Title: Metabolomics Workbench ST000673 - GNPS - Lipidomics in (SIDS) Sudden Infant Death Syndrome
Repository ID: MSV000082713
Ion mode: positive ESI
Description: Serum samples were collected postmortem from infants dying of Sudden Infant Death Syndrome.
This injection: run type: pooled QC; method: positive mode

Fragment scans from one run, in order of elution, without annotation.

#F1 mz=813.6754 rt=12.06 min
813.6791	100
184.0730	22
795.6658	1
185.0750	1

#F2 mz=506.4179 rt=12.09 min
116.1438	100
506.4207	31
88.1136	15

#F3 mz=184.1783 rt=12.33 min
184.1801	100
101.1081	51
84.0817	17
82.9994	14
124.0249	8
143.0553	7
59.0628	7
101.0090	6
101.9497	5
165.9631	4
142.0856	4
125.1084	3
142.0999	2
124.0733	2
142.9773	2
143.0178	2
88.1150	2
167.1041	2
142.0604	2
100.0420	1
124.9378	1
141.9634	1
77.0374	1
123.9560	1
142.0374	1

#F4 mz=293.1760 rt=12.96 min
102.1283	100
88.1133	35
293.1756	30
172.9874	11
210.1604	6
237.1130	5
233.0417	4
168.1146	3
206.1732	3
149.0238	3
60.0841	3
143.1575	2
209.1080	2

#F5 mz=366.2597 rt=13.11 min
279.0931	100
88.1133	78
366.2643	29
201.0450	11
331.2544	7
223.1056	3
331.9541	3
324.1942	3
282.1821	2
263.0158	2
257.2165	2

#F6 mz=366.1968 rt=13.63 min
279.0931	100
88.1134	63
366.2006	33
201.0460	10
331.2503	5
223.1063	4
349.2539	3
282.1830	2

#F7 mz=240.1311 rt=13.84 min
127.0862	100
85.0406	46
180.9787	28
149.0226	27
223.1172	22
198.1228	14
157.9754	12
158.0130	11
164.0783	11
195.1211	11
198.0863	10
163.0758	10
223.1614	9
205.1102	9
223.0948	7
153.1010	7
103.0393	6
84.0828	6
139.0875	5
177.0737	5
181.0978	5
177.0539	5
98.9753	5
198.1584	4
157.1308	4
139.1237	4
88.1132	4
222.1473	3
157.9527	3
89.0579	3
133.0844	3
162.0090	3
105.0332	3
121.0977	2
106.0372	2
181.1350	2

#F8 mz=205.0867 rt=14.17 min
163.9674	100
169.9664	85
170.9667	67
127.9556	65
186.9932	58
187.9936	46
128.9562	36
122.9408	29
188.0955	22
205.0888	20
170.0909	20
118.0850	17
119.9780	17
170.1173	12
124.0824	11
85.9465	10
78.9534	9
63.9313	9
145.9653	7
145.0529	5
188.1298	5
187.1073	5
103.0073	5
87.0453	5
149.0221	4
88.1115	4
152.0673	4
118.1229	4
84.9978	4
146.9112	4
113.9447	3
172.0013	3
104.9578	3
145.0135	3
86.9484	3
187.0928	2

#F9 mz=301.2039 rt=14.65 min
180.9776	100
284.2950	38
284.1761	28
88.1130	27
214.1555	24
283.1680	20
241.0354	17
188.9974	16
240.9944	14
240.9158	13
132.9331	13
284.2675	10
200.0582	10
245.0550	8
127.0856	8
284.2303	7
256.9957	7
242.1078	7
284.1124	7
222.9062	6
265.1437	5
116.1451	5
284.1442	5
102.1299	5
255.1689	5
135.1145	5
130.0856	4
178.1154	4
266.2572	4
283.1224	4
74.0967	4
241.1202	4
240.2324	4
266.1893	4
89.1182	4
238.9911	4

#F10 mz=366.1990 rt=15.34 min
279.0932	100
88.1134	69
366.1974	31
201.0473	10
331.2563	7
223.1084	4
349.2922	3
282.1809	2

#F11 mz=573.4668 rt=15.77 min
573.4631	100
59.0631	17
511.8238	1
453.1778	1
513.1642	1
356.2944	1

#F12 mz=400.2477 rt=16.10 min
88.1132	100
400.2485	54
383.2804	9
271.1543	8
382.3219	4
74.0985	3
102.1291	2
383.3522	2
